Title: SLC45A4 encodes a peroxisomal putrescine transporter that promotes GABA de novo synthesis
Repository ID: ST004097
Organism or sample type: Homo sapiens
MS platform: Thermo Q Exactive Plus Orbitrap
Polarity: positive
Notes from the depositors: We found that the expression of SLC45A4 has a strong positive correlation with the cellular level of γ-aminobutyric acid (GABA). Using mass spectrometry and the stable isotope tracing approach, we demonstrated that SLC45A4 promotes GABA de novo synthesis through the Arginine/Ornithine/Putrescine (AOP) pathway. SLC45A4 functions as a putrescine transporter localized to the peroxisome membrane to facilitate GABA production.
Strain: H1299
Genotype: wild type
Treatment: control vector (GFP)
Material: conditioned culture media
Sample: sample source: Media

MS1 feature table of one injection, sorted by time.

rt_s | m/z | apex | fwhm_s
379 | 197.122 | 4.6e4 | 2
379 | 200.947 | 6.5e4 | 6
379 | 284.815 | 6.5e4 | 3
379 | 208.939 | 6.2e4 | 5
379 | 207.237 | 5.1e4 | 3
380 | 135.176 | 2.3e5 | 22
380 | 265.177 | 2.3e5 | 39
380 | 526.884 | 1.6e5 | 6
380 | 340.882 | 1.6e5 | 6
380 | 402.883 | 1.4e5 | 7
380 | 464.884 | 1.3e5 | 6
380 | 548.866 | 1.1e5 | 5
380 | 248.170 | 7.5e4 | 19
380 | 570.847 | 6.0e4 | 5
380 | 148.023 | 5.8e4 | 3
380 | 442.901 | 4.5e4 | 2
380 | 302.974 | 1.9e5 | 10
380 | 147.162 | 1.5e5 | 23
380 | 224.882 | 1.4e5 | 17
380 | 290.853 | 8.4e4 | 13
380 | 153.200 | 6.3e4 | 20
380 | 186.917 | 6.1e4 | 3
380 | 206.028 | 1.6e5 | 28
380 | 142.134 | 5.1e4 | 11
380 | 134.170 | 4.6e4 | 8
381 | 104.960 | 1.5e5 | 5
381 | 209.261 | 1.5e5 | 15
381 | 78.119 | 8.6e4 | 21
381 | 158.097 | 5.2e4 | 21
381 | 619.882 | 2.0e5 | 9
381 | 118.150 | 9.4e4 | 19
381 | 165.212 | 5.7e4 | 11
382 | 104.108 | 1.7e5 | 36
382 | 253.924 | 5.5e4 | 9
382 | 279.939 | 5.0e4 | 7
382 | 160.181 | 1.3e5 | 24
382 | 323.929 | 7.4e4 | 8
382 | 227.187 | 4.6e4 | 16
383 | 275.110 | 1.8e5 | 18
383 | 72.082 | 6.9e4 | 43
383 | 363.163 | 5.4e4 | 8
383 | 319.137 | 1.2e5 | 10
383 | 150.190 | 5.1e4 | 20
383 | 127.123 | 8.6e4 | 47
383 | 130.142 | 6.9e4 | 19
383 | 286.943 | 6.0e4 | 15
384 | 133.152 | 5.2e4 | 19
385 | 574.912 | 8.0e4 | 3
385 | 591.938 | 1.6e5 | 3
385 | 181.170 | 1.3e5 | 28
385 | 550.910 | 5.2e4 | 2
386 | 73.029 | 4.5e4 | 34
386 | 161.165 | 5.8e4 | 49
389 | 592.940 | 5.0e4 | 2
389 | 550.911 | 4.7e4 | 2
390 | 155.082 | 1.1e5 | 9
391 | 342.239 | 4.5e4 | 11
392 | 207.124 | 4.5e4 | 13
392 | 291.972 | 4.4e4 | 17
393 | 201.997 | 7.9e4 | 40
393 | 216.028 | 9.1e4 | 20
393 | 247.885 | 7.1e4 | 29
393 | 256.014 | 5.8e4 | 12
393 | 535.884 | 5.6e4 | 7
393 | 556.910 | 4.7e4 | 8
393 | 538.881 | 4.4e4 | 6
394 | 401.207 | 1.1e5 | 18
394 | 584.357 | 5.0e4 | 10
394 | 100.051 | 6.8e4 | 622
395 | 159.970 | 1.2e5 | 43
395 | 134.118 | 5.2e4 | 32
396 | 284.814 | 7.4e4 | 28
397 | 95.078 | 6.5e4 | 9
397 | 111.017 | 4.6e4 | 19
398 | 419.276 | 2.8e5 | 17
398 | 591.938 | 2.0e5 | 4
398 | 550.912 | 8.2e4 | 5
398 | 570.940 | 5.9e4 | 3
398 | 335.182 | 5.9e4 | 16
398 | 593.905 | 4.9e4 | 4
399 | 144.102 | 1.3e5 | 32
399 | 420.280 | 5.8e4 | 15
400 | 135.048 | 2.2e5 | 7
400 | 226.165 | 4.4e4 | 16
402 | 166.052 | 9.4e4 | 38
402 | 213.153 | 4.7e4 | 27
403 | 121.072 | 5.1e4 | 5
403 | 574.912 | 9.7e4 | 6
403 | 592.940 | 4.9e4 | 5
404 | 610.933 | 1.4e5 | 5
404 | 593.906 | 5.4e4 | 4
404 | 185.022 | 8.0e4 | 42
405 | 430.265 | 4.6e4 | 15
405 | 196.155 | 4.6e4 | 47
406 | 242.053 | 6.8e4 | 42
406 | 567.941 | 4.5e4 | 4
406 | 101.071 | 1.8e5 | 36
407 | 245.136 | 5.1e4 | 22
407 | 393.265 | 4.6e4 | 4
407 | 204.994 | 1.2e5 | 43
407 | 158.013 | 5.1e4 | 37
407 | 231.084 | 2.2e5 | 46
407 | 183.010 | 5.5e4 | 41
407 | 302.825 | 4.6e4 | 24
408 | 111.067 | 7.0e4 | 39
408 | 279.920 | 5.1e4 | 25
408 | 163.907 | 5.1e4 | 36
408 | 241.148 | 4.5e4 | 25
408 | 146.093 | 8.8e4 | 27
409 | 75.101 | 4.8e4 | 71
410 | 182.032 | 2.3e5 | 42
410 | 225.072 | 1.4e5 | 38
410 | 360.223 | 4.8e4 | 4
410 | 124.024 | 4.6e4 | 25
410 | 459.304 | 4.4e4 | 7
410 | 394.353 | 5.3e4 | 32
410 | 139.018 | 5.5e4 | 30
411 | 240.028 | 1.7e5 | 42
411 | 284.186 | 6.0e4 | 109
411 | 178.994 | 5.9e4 | 40
411 | 437.291 | 4.5e4 | 11
411 | 96.056 | 5.1e4 | 70
411 | 223.059 | 4.5e4 | 25
411 | 183.062 | 4.5e4 | 37
411 | 141.984 | 1.4e5 | 40
411 | 201.026 | 5.1e4 | 36
412 | 206.078 | 1.1e5 | 43
412 | 244.264 | 6.1e4 | 372
412 | 76.076 | 5.4e4 | 38
412 | 129.077 | 1.7e5 | 31
412 | 350.327 | 5.1e4 | 108
412 | 139.087 | 4.7e4 | 321
412 | 194.103 | 1.9e5 | 22
412 | 100.087 | 1.3e5 | 50
412 | 167.049 | 1.3e5 | 39
412 | 309.218 | 4.8e4 | 4
412 | 185.165 | 4.6e4 | 65
413 | 142.134 | 5.8e4 | 34
413 | 184.046 | 9.3e4 | 43
413 | 157.170 | 9.1e4 | 54
413 | 203.996 | 5.1e4 | 38
413 | 430.265 | 5.0e4 | 9
413 | 125.082 | 4.9e4 | 15
413 | 156.088 | 4.5e4 | 4
413 | 262.113 | 6.9e4 | 36
413 | 389.258 | 5.0e4 | 32
413 | 318.264 | 4.8e4 | 2
414 | 87.067 | 5.3e4 | 37
414 | 176.092 | 6.2e4 | 14
415 | 202.001 | 1.8e5 | 39
415 | 170.137 | 6.7e4 | 550
415 | 126.067 | 5.0e4 | 48
415 | 614.940 | 2.8e5 | 4
415 | 535.884 | 2.2e5 | 7
415 | 597.913 | 2.0e5 | 4
415 | 573.912 | 1.7e5 | 5
415 | 576.911 | 1.3e5 | 5
415 | 595.935 | 1.2e5 | 3
415 | 256.014 | 1.1e5 | 7
415 | 619.883 | 9.8e4 | 5
415 | 550.914 | 8.4e4 | 3
415 | 567.942 | 8.3e4 | 9
415 | 512.896 | 8.3e4 | 6
415 | 586.964 | 8.0e4 | 7
415 | 242.023 | 7.1e4 | 41
415 | 495.869 | 5.9e4 | 3
415 | 478.859 | 5.6e4 | 3
415 | 556.885 | 5.1e4 | 2
415 | 385.210 | 5.0e4 | 39
415 | 157.975 | 2.9e5 | 43
415 | 214.988 | 2.1e5 | 11
415 | 612.943 | 4.9e4 | 2
416 | 106.087 | 2.5e5 | 31
416 | 164.030 | 6.6e4 | 18
416 | 380.255 | 5.9e4 | 120
416 | 168.077 | 5.4e4 | 10
416 | 181.015 | 1.5e5 | 41
416 | 406.280 | 1.1e5 | 26
416 | 366.140 | 9.6e4 | 35
416 | 256.024 | 5.9e4 | 20
416 | 218.034 | 5.8e4 | 30
416 | 260.044 | 5.7e4 | 36
416 | 78.119 | 4.7e4 | 3
416 | 437.291 | 4.5e4 | 5
416 | 98.072 | 7.3e4 | 284
416 | 317.209 | 5.5e4 | 37
417 | 187.058 | 2.6e5 | 16
418 | 117.030 | 4.8e4 | 104
418 | 74.061 | 1.1e5 | 27
418 | 121.069 | 6.0e4 | 18
418 | 250.995 | 6.0e4 | 33
418 | 88.040 | 4.4e4 | 39
418 | 245.113 | 2.1e5 | 7
418 | 182.103 | 1.1e5 | 16
418 | 115.062 | 1.0e5 | 42
418 | 393.298 | 9.7e4 | 37
418 | 141.066 | 6.5e4 | 51
418 | 399.178 | 6.4e4 | 18
418 | 89.055 | 4.6e4 | 33
419 | 210.019 | 5.5e4 | 6
